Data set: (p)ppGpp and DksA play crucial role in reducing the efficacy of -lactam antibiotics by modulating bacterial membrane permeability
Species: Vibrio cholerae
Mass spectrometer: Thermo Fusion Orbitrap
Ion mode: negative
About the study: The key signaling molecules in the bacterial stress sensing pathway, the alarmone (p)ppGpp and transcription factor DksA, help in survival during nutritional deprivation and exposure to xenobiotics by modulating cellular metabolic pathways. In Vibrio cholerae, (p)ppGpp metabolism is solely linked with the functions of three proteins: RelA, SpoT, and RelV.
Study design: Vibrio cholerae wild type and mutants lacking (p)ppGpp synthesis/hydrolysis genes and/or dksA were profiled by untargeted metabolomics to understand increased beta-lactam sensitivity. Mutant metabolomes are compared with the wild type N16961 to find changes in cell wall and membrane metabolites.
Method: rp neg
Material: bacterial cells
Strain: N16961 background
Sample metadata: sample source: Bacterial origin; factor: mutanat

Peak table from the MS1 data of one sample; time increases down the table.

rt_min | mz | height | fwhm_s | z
9.44 | 344.9792 | 2.1e4 | 11 | -
9.44 | 336.9730 | 1.7e4 | 18 | -
9.47 | 364.9849 | 2.5e4 | 20 | -
9.47 | 406.9762 | 1.9e4 | 41 | -
9.50 | 331.0015 | 2.1e4 | 73 | -
9.53 | 394.9945 | 2.9e4 | 46 | -
9.53 | 475.0195 | 2.5e4 | 45 | -
9.53 | 439.0189 | 2.4e4 | 34 | -
9.53 | 409.0104 | 2.2e4 | 39 | -
9.53 | 486.9835 | 2.1e4 | 64 | -
9.53 | 401.0047 | 1.6e4 | 12 | -
9.56 | 399.0059 | 3.3e4 | 41 | -
9.56 | 511.0198 | 2.9e4 | 45 | -
9.56 | 404.9966 | 2.8e4 | 32 | -
9.56 | 450.9825 | 2.6e4 | 46 | -
9.56 | 387.0063 | 2.5e4 | 48 | -
9.56 | 401.0214 | 2.3e4 | 34 | -
9.56 | 530.9893 | 1.7e4 | 62 | -
9.56 | 541.0302 | 1.6e4 | 43 | -
9.56 | 162.8390 | 1.4e4 | 46 | -
9.56 | 421.0280 | 1.3e4 | 23 | -
9.59 | 550.9957 | 3.4e4 | 50 | -
9.59 | 529.0106 | 3.3e4 | 46 | -
9.59 | 352.9840 | 3.2e4 | 43 | -
9.59 | 428.9973 | 3.1e4 | 45 | -
9.59 | 615.0449 | 3.0e4 | 36 | -
9.59 | 565.0478 | 2.9e4 | 43 | -
9.59 | 482.9886 | 2.8e4 | 55 | -
9.59 | 442.9951 | 2.8e4 | 46 | -
9.59 | 629.0239 | 2.7e4 | 46 | -
9.59 | 545.0047 | 2.7e4 | 62 | -
9.59 | 479.0135 | 2.6e4 | 53 | -
9.59 | 384.9902 | 2.4e4 | 43 | -
9.59 | 476.9978 | 2.3e4 | 57 | -
9.59 | 491.0135 | 2.3e4 | 43 | -
9.59 | 438.9827 | 2.2e4 | 45 | -
9.59 | 547.0574 | 2.1e4 | 36 | -
9.59 | 545.0415 | 2.1e4 | 52 | -
9.59 | 407.0140 | 2.0e4 | 50 | -
9.59 | 611.0334 | 2.0e4 | 52 | -
9.59 | 515.0510 | 2.0e4 | 37 | -
9.59 | 517.0299 | 1.9e4 | 50 | -
9.59 | 509.0235 | 1.9e4 | 57 | -
9.59 | 467.0333 | 1.7e4 | 43 | -
9.59 | 543.0457 | 1.6e4 | 37 | -
9.59 | 577.0475 | 1.5e4 | 39 | -
9.59 | 493.0292 | 1.5e4 | 41 | -
9.59 | 579.0635 | 1.5e4 | 27 | -
9.59 | 459.0268 | 1.3e4 | 53 | -
9.62 | 451.0186 | 2.7e4 | 27 | -
9.62 | 456.9916 | 2.6e4 | 57 | -
9.62 | 661.0303 | 2.5e4 | 32 | -
9.62 | 597.0542 | 2.5e4 | 41 | -
9.62 | 427.0009 | 2.4e4 | 48 | -
9.62 | 585.0175 | 2.4e4 | 45 | -
9.62 | 512.9983 | 2.3e4 | 70 | -
9.62 | 444.9917 | 2.3e4 | 46 | -
9.62 | 513.0353 | 2.3e4 | 57 | -
9.62 | 395.0137 | 2.1e4 | 69 | -
9.62 | 595.0217 | 1.8e4 | 77 | -
9.62 | 320.9779 | 1.7e4 | 45 | -
9.65 | 615.0084 | 3.3e4 | 50 | -
9.65 | 531.0260 | 3.2e4 | 48 | -
9.65 | 457.0094 | 3.2e4 | 30 | -
9.65 | 493.0101 | 3.1e4 | 45 | -
9.65 | 380.9962 | 3.1e4 | 23 | -
9.65 | 449.0030 | 3.1e4 | 32 | -
9.65 | 368.9792 | 2.9e4 | 41 | -
9.65 | 579.0271 | 2.8e4 | 52 | -
9.65 | 577.0113 | 2.7e4 | 48 | -
9.65 | 413.0043 | 2.7e4 | 73 | -
9.65 | 461.0041 | 2.5e4 | 48 | -
9.65 | 425.0044 | 2.3e4 | 53 | -
9.65 | 412.9855 | 2.2e4 | 45 | -
9.65 | 557.0234 | 2.2e4 | 39 | -
9.65 | 559.0205 | 2.1e4 | 59 | -
9.65 | 643.0394 | 1.8e4 | 34 | -
9.65 | 413.0217 | 1.7e4 | 25 | -
9.65 | 489.0354 | 1.5e4 | 18 | -
9.65 | 503.0313 | 1.3e4 | 9 | -
9.68 | 416.9966 | 3.3e4 | 43 | -
9.68 | 563.0322 | 3.2e4 | 46 | -
9.68 | 521.0049 | 3.1e4 | 48 | -
9.68 | 647.0147 | 3.0e4 | 37 | -
9.68 | 632.9992 | 3.0e4 | 37 | -
9.68 | 613.0292 | 2.9e4 | 39 | -
9.68 | 747.5164 | 2.5e4 | 16 | -
9.68 | 414.9817 | 2.5e4 | 32 | -
9.68 | 446.9880 | 2.5e4 | 36 | -
9.68 | 543.0263 | 2.4e4 | 34 | -
9.68 | 485.0239 | 2.4e4 | 53 | -
9.68 | 535.0205 | 2.4e4 | 52 | -
9.68 | 538.9957 | 2.4e4 | 50 | -
9.68 | 575.0140 | 2.2e4 | 45 | -
9.68 | 476.9794 | 2.2e4 | 46 | -
9.68 | 557.0046 | 2.0e4 | 50 | -
9.68 | 549.0362 | 1.8e4 | 14 | -
9.68 | 567.0267 | 1.7e4 | 50 | -
9.68 | 574.9955 | 1.7e4 | 41 | -
9.68 | 418.9762 | 1.6e4 | 23 | -
9.68 | 433.0281 | 1.6e4 | 25 | -
9.68 | 460.9862 | 1.3e4 | 57 | -
9.71 | 469.0092 | 3.3e4 | 30 | -
9.71 | 825.4707 | 3.3e4 | 37 | -
9.71 | 590.9890 | 3.3e4 | 36 | -
9.71 | 561.0168 | 3.1e4 | 43 | -
9.71 | 665.0053 | 3.0e4 | 29 | -
9.71 | 649.0107 | 2.9e4 | 36 | -
9.71 | 503.0145 | 2.8e4 | 55 | -
9.71 | 595.0387 | 2.8e4 | 32 | -
9.71 | 773.4705 | 2.7e4 | 48 | -
9.71 | 697.0480 | 2.7e4 | 34 | -
9.71 | 603.0084 | 2.5e4 | 45 | -
9.71 | 679.0209 | 2.5e4 | 36 | -
9.71 | 507.0257 | 2.5e4 | 36 | -
9.71 | 495.0076 | 2.4e4 | 66 | -
9.71 | 600.9928 | 2.4e4 | 43 | -
9.71 | 562.9953 | 2.3e4 | 50 | -
9.71 | 481.0118 | 2.3e4 | 91 | -
9.71 | 459.0072 | 2.2e4 | 45 | -
9.71 | 697.0115 | 2.1e4 | 36 | -
9.71 | 494.9887 | 2.1e4 | 41 | -
9.71 | 488.9795 | 2.0e4 | 36 | -
9.71 | 568.9866 | 1.9e4 | 43 | -
9.71 | 645.0180 | 1.8e4 | 59 | -
9.71 | 483.0249 | 1.8e4 | 25 | -
9.71 | 625.0293 | 1.7e4 | 39 | -
9.71 | 599.0333 | 1.7e4 | 45 | -
9.71 | 729.0179 | 1.7e4 | 39 | -
9.71 | 402.9808 | 1.7e4 | 29 | -
9.71 | 677.0052 | 1.6e4 | 29 | -
9.71 | 675.0455 | 1.6e4 | 30 | -
9.71 | 593.0423 | 1.6e4 | 37 | -
9.71 | 663.0086 | 1.5e4 | 61 | -
9.71 | 536.9807 | 1.5e4 | 37 | -
9.71 | 581.0425 | 1.5e4 | 20 | -
9.71 | 693.0170 | 1.5e4 | 36 | -
9.71 | 618.9844 | 1.4e4 | 20 | -
9.71 | 814.4391 | 1.2e4 | 12 | -
9.74 | 579.0076 | 3.3e4 | 39 | -
9.74 | 514.9950 | 3.2e4 | 39 | -
9.74 | 663.0264 | 3.0e4 | 34 | -
9.74 | 647.0510 | 2.8e4 | 34 | -
9.74 | 431.0121 | 2.6e4 | 25 | -
9.74 | 478.9945 | 2.5e4 | 45 | -
9.74 | 695.0325 | 2.4e4 | 43 | -
9.74 | 520.9857 | 2.4e4 | 39 | -
9.74 | 489.0159 | 2.4e4 | 34 | -
9.74 | 746.4522 | 2.3e4 | 37 | -
9.74 | 501.0164 | 2.3e4 | 45 | -
9.74 | 643.0203 | 2.2e4 | 43 | -
9.74 | 593.0234 | 2.1e4 | 45 | -
9.74 | 422.9877 | 2.1e4 | 36 | -
9.74 | 617.0240 | 2.1e4 | 39 | -
9.74 | 539.0326 | 2.0e4 | 32 | -
9.74 | 591.0266 | 2.0e4 | 53 | -
9.74 | 659.0145 | 1.9e4 | 39 | -
9.74 | 659.0513 | 1.8e4 | 34 | -
9.74 | 623.0326 | 1.7e4 | 25 | -
9.74 | 650.9904 | 1.7e4 | 32 | -
9.74 | 471.0253 | 1.7e4 | 34 | -
9.74 | 527.0314 | 1.6e4 | 21 | -
9.74 | 691.0210 | 1.5e4 | 25 | -
9.74 | 655.0393 | 1.3e4 | 18 | -
9.77 | 434.9872 | 3.1e4 | 36 | -
9.77 | 525.0164 | 2.7e4 | 39 | -
9.77 | 595.0020 | 2.6e4 | 45 | -
9.77 | 645.0357 | 2.6e4 | 36 | -
9.77 | 553.0113 | 2.5e4 | 52 | -
9.77 | 679.0571 | 2.5e4 | 32 | -
9.77 | 711.0272 | 2.2e4 | 34 | -
9.77 | 521.0229 | 2.2e4 | 46 | -
9.77 | 713.0233 | 2.1e4 | 32 | -
9.77 | 667.0016 | 2.0e4 | 32 | -
9.77 | 661.0664 | 1.8e4 | 29 | -
9.77 | 673.0304 | 1.7e4 | 27 | -
9.77 | 398.9870 | 1.7e4 | 16 | -
9.77 | 799.4539 | 1.7e4 | 87 | -
9.77 | 462.9825 | 1.7e4 | 37 | -
9.77 | 525.0356 | 1.6e4 | 43 | -
9.77 | 515.0309 | 1.6e4 | 27 | -
9.77 | 641.0609 | 1.2e4 | 14 | -
9.80 | 687.0076 | 3.2e4 | 39 | -
9.80 | 487.0000 | 3.2e4 | 37 | -
9.80 | 410.9876 | 3.1e4 | 23 | -
9.80 | 681.0169 | 3.0e4 | 41 | -
9.80 | 513.0162 | 3.0e4 | 34 | -
9.80 | 715.0387 | 3.0e4 | 30 | -
9.80 | 564.9919 | 2.8e4 | 39 | -
9.80 | 430.9940 | 2.7e4 | 34 | -
9.80 | 892.4552 | 2.7e4 | 32 | -
9.80 | 506.9890 | 2.4e4 | 34 | -
9.80 | 751.4884 | 2.4e4 | 36 | -
9.80 | 627.0451 | 2.1e4 | 34 | -
9.80 | 539.0138 | 2.0e4 | 39 | -
9.80 | 693.0365 | 2.0e4 | 34 | -
9.80 | 641.0239 | 2.0e4 | 45 | -
9.80 | 495.0272 | 2.0e4 | 84 | -
9.80 | 500.9794 | 1.9e4 | 32 | -
9.80 | 661.0109 | 1.9e4 | 43 | -
9.80 | 620.9986 | 1.8e4 | 39 | -
9.80 | 751.0200 | 1.7e4 | 37 | -
9.80 | 580.9869 | 1.7e4 | 34 | -
9.80 | 553.0289 | 1.7e4 | 29 | -
9.80 | 629.0600 | 1.7e4 | 36 | -
9.80 | 474.9821 | 1.6e4 | 41 | -
9.80 | 699.0075 | 1.5e4 | 41 | -
9.80 | 571.0385 | 1.5e4 | 32 | -
9.80 | 627.0277 | 1.5e4 | 70 | -
9.80 | 709.0485 | 1.4e4 | 20 | -
9.80 | 715.0026 | 1.4e4 | 32 | -
9.80 | 685.0111 | 1.4e4 | 37 | -
9.80 | 553.0477 | 1.2e4 | 11 | -
9.83 | 552.9919 | 2.6e4 | 43 | -
9.83 | 611.0139 | 2.5e4 | 43 | -
9.83 | 541.0107 | 2.5e4 | 36 | -
9.83 | 558.9826 | 2.4e4 | 41 | -
9.83 | 677.0420 | 2.2e4 | 34 | -
9.83 | 536.9978 | 2.2e4 | 36 | -
9.83 | 607.0203 | 2.2e4 | 41 | -
9.83 | 545.0238 | 2.2e4 | 71 | -
9.83 | 635.0146 | 2.0e4 | 45 | -
9.83 | 672.9923 | 1.9e4 | 29 | -
9.83 | 612.9929 | 1.8e4 | 37 | -
9.83 | 644.9991 | 1.7e4 | 34 | -
9.83 | 598.9952 | 1.7e4 | 34 | -
9.83 | 588.9922 | 1.7e4 | 45 | -
9.83 | 667.0208 | 1.6e4 | 45 | -
9.83 | 657.0357 | 1.6e4 | 27 | -
9.83 | 682.9967 | 1.5e4 | 36 | -
9.83 | 679.0012 | 1.5e4 | 30 | -
9.83 | 631.0026 | 1.4e4 | 61 | -
9.83 | 677.0247 | 1.4e4 | 20 | -
9.83 | 704.9983 | 1.4e4 | 34 | -
9.83 | 747.0458 | 1.4e4 | 27 | -
9.83 | 765.0353 | 1.3e4 | 29 | -
9.83 | 240.9906 | 1.3e4 | 30 | -
9.86 | 507.0067 | 3.0e4 | 34 | -
9.86 | 249.1531 | 3.0e4 | 11 | -
9.86 | 475.0001 | 2.9e4 | 36 | -
9.86 | 733.0294 | 2.8e4 | 29 | -
9.86 | 519.0071 | 2.6e4 | 41 | -
9.86 | 509.0042 | 2.5e4 | 50 | -
9.86 | 527.0139 | 2.3e4 | 61 | -
9.86 | 634.9950 | 2.2e4 | 41 | -
9.86 | 719.0138 | 2.2e4 | 39 | -
9.86 | 609.0175 | 2.2e4 | 50 | -
9.86 | 571.0190 | 2.2e4 | 29 | -
9.86 | 583.0189 | 2.2e4 | 34 | -
9.86 | 625.0111 | 1.9e4 | 48 | -
9.86 | 627.0081 | 1.8e4 | 52 | -
9.86 | 591.0083 | 1.8e4 | 43 | -
9.86 | 459.3271 | 1.8e4 | 18 | -
9.86 | 523.0195 | 1.8e4 | 41 | -
9.86 | 613.0122 | 1.8e4 | 77 | -
9.86 | 653.0051 | 1.8e4 | 43 | -
9.86 | 516.9930 | 1.7e4 | 91 | -
9.86 | 614.9892 | 1.7e4 | 39 | -
9.86 | 573.0173 | 1.7e4 | 41 | -
9.86 | 575.0324 | 1.7e4 | 36 | -
9.86 | 727.0389 | 1.6e4 | 36 | -
9.86 | 570.9833 | 1.5e4 | 32 | -
9.86 | 608.9990 | 1.4e4 | 41 | -
9.86 | 452.9780 | 1.3e4 | 25 | -
9.86 | 729.0541 | 1.2e4 | 7 | -
9.89 | 511.0007 | 3.0e4 | 43 | -
9.89 | 551.0129 | 2.9e4 | 37 | -
9.89 | 466.9937 | 2.9e4 | 34 | -
9.89 | 571.0016 | 2.8e4 | 53 | -
9.89 | 378.9810 | 2.8e4 | 7 | -
9.89 | 560.9981 | 2.7e4 | 45 | -
9.89 | 526.9951 | 2.6e4 | 43 | -
9.89 | 629.0047 | 2.4e4 | 48 | -
9.89 | 563.0147 | 2.4e4 | 75 | -
9.89 | 533.0222 | 2.4e4 | 43 | -
9.89 | 528.9916 | 2.3e4 | 41 | -
9.89 | 601.0099 | 2.2e4 | 36 | -
9.89 | 602.9888 | 2.1e4 | 39 | -
9.89 | 589.0294 | 2.1e4 | 36 | -
9.89 | 532.9861 | 2.1e4 | 39 | -
9.89 | 576.9922 | 2.0e4 | 37 | -
9.89 | 448.9844 | 2.0e4 | 20 | -
9.89 | 639.0265 | 2.0e4 | 45 | -
9.89 | 358.9749 | 2.0e4 | 11 | -
9.89 | 565.0279 | 1.8e4 | 25 | -
9.89 | 675.0264 | 1.7e4 | 39 | -
9.89 | 646.9954 | 1.5e4 | 25 | -
9.89 | 578.9883 | 1.4e4 | 27 | -
9.89 | 496.9852 | 1.4e4 | 34 | -
9.89 | 306.9985 | 1.2e4 | 39 | -
9.89 | 538.9766 | 1.2e4 | 16 | -
9.92 | 504.9914 | 2.9e4 | 43 | -
9.92 | 569.0035 | 2.9e4 | 37 | -
9.92 | 531.0081 | 2.7e4 | 77 | -
9.92 | 543.0073 | 2.6e4 | 43 | -
9.92 | 492.9917 | 2.3e4 | 59 | -
9.92 | 589.0102 | 2.1e4 | 41 | -
9.92 | 691.4559 | 2.0e4 | 37 | -
9.92 | 593.0052 | 1.9e4 | 45 | -
9.92 | 582.9829 | 1.9e4 | 29 | -
9.92 | 621.0356 | 1.9e4 | 32 | -
9.92 | 544.9860 | 1.8e4 | 36 | -
9.92 | 603.0253 | 1.8e4 | 29 | -
9.92 | 657.0176 | 1.7e4 | 43 | -
9.92 | 641.0050 | 1.7e4 | 32 | -
9.92 | 174.0019 | 1.6e4 | 39 | -
9.92 | 640.9865 | 1.5e4 | 27 | -
9.92 | 512.9793 | 1.3e4 | 25 | -
9.95 | 548.9980 | 2.7e4 | 45 | -
9.95 | 393.1720 | 2.6e4 | 57 | -
9.95 | 484.9845 | 2.0e4 | 37 | -
9.95 | 731.0137 | 1.5e4 | 29 | -
9.95 | 556.9864 | 1.4e4 | 30 | -
9.95 | 653.0422 | 1.3e4 | 36 | -
9.98 | 559.0015 | 2.4e4 | 41 | -
9.98 | 300.9920 | 1.3e4 | 21 | -
9.98 | 659.0331 | 1.2e4 | 14 | -
10.01 | 472.9845 | 2.3e4 | 37 | -
10.01 | 524.9980 | 2.3e4 | 57 | -
10.01 | 607.0010 | 1.8e4 | 36 | -
10.01 | 621.0161 | 1.5e4 | 36 | -
10.01 | 652.9857 | 9.3e3 | 16 | -
10.04 | 277.1447 | 2.4e4 | 7 | -
10.04 | 581.0051 | 2.3e4 | 75 | -
10.04 | 566.9885 | 1.8e4 | 30 | -
10.04 | 643.0015 | 1.4e4 | 23 | -
10.04 | 671.0328 | 1.4e4 | 23 | -
10.04 | 554.9883 | 1.4e4 | 30 | -
10.04 | 522.9820 | 1.4e4 | 21 | -
10.04 | 703.5124 | 1.2e4 | 23 | -
10.04 | 228.9906 | 1.2e4 | 23 | -
10.04 | 615.0260 | 1.2e4 | 23 | -
10.04 | 677.0237 | 1.1e4 | 21 | -
10.04 | 299.9193 | 9.5e3 | 21 | -
10.07 | 542.9891 | 1.7e4 | 43 | -
10.07 | 789.4801 | 1.3e4 | 21 | -
10.07 | 332.9980 | 1.2e4 | 117 | -
10.07 | 510.9818 | 1.2e4 | 14 | -
10.07 | 769.0106 | 1.0e4 | 23 | -
10.07 | 284.9969 | 1.0e4 | 46 | -
10.07 | 711.0077 | 9.3e3 | 18 | -
10.10 | 428.9781 | 1.5e4 | 9 | -
10.13 | 586.9943 | 1.8e4 | 27 | -
10.13 | 377.2731 | 1.7e4 | 75 | -
10.13 | 247.0009 | 1.2e4 | 21 | -
10.13 | 754.4651 | 1.1e4 | 12 | -
10.13 | 610.9952 | 9.6e3 | 11 | -
10.16 | 855.4624 | 2.6e4 | 43 | 1
10.16 | 702.5084 | 2.5e4 | 34 | -
10.16 | 774.5374 | 1.7e4 | 25 | -
10.16 | 619.0007 | 1.5e4 | 25 | -
10.16 | 840.4544 | 1.3e4 | 18 | -
10.16 | 683.0129 | 1.2e4 | 18 | -
10.16 | 777.4467 | 1.1e4 | 9 | -
10.19 | 777.5040 | 3.2e4 | 23 | 1
10.19 | 422.2316 | 3.0e4 | 11 | -
10.19 | 187.9418 | 2.3e4 | 75 | -
10.19 | 799.4862 | 2.2e4 | 25 | 1
10.19 | 918.4707 | 2.1e4 | 25 | -
10.19 | 619.4347 | 2.1e4 | 43 | -
10.19 | 639.0071 | 1.5e4 | 32 | -
10.19 | 689.0234 | 1.3e4 | 16 | -
10.19 | 772.5139 | 1.2e4 | 37 | -
10.19 | 651.0070 | 1.1e4 | 21 | -
10.19 | 307.1376 | 1.1e4 | 14 | -
10.19 | 695.0144 | 1.1e4 | 12 | -
10.19 | 385.0104 | 1.0e4 | 44 | -
10.19 | 658.9947 | 9.1e3 | 12 | -
10.19 | 721.0298 | 9.0e3 | 16 | -
10.19 | 636.9913 | 8.7e3 | 28 | -
10.22 | 483.2730 | 2.8e4 | 34 | -
10.22 | 91.0137 | 1.1e4 | 12 | -
10.22 | 182.9886 | 8.7e3 | 55 | -
10.22 | 828.4884 | 8.3e3 | 28 | -
10.24 | 249.1532 | 3.1e4 | 5 | -
10.27 | 285.2070 | 1.3e4 | 18 | -
10.30 | 323.1068 | 2.1e4 | 7 | -
10.33 | 265.0947 | 3.3e4 | 7 | -
10.33 | 307.1586 | 2.7e4 | 7 | -
10.33 | 266.2968 | 1.4e4 | 7 | -
10.33 | 287.2231 | 1.2e4 | 7 | -
10.36 | 265.1978 | 2.7e4 | 9 | -
10.36 | 70.1168 | 1.1e4 | 7 | -
10.36 | 271.2275 | 8.2e3 | 7 | -
10.39 | 844.4665 | 1.0e4 | 25 | -
10.39 | 91.0141 | 9.4e3 | 25 | -
10.39 | 113.0242 | 7.3e3 | 18 | -
10.39 | 469.0101 | 5.9e3 | 16 | -
10.42 | 382.1306 | 2.0e4 | 11 | -
10.42 | 355.1117 | 1.2e4 | 9 | -
10.45 | 433.1279 | 3.1e4 | 12 | -
10.45 | 298.5209 | 1.6e4 | 11 | -
10.45 | 295.7947 | 1.5e4 | 11 | -
10.45 | 986.6531 | 1.3e4 | 7 | -
10.45 | 371.2442 | 8.3e3 | 21 | -
10.45 | 405.2682 | 8.0e3 | 9 | -
10.45 | 290.9878 | 7.4e3 | 12 | -
10.45 | 468.9920 | 6.7e3 | 16 | -
10.45 | 416.9984 | 6.5e3 | 9 | -
10.45 | 157.0505 | 5.7e3 | 30 | -
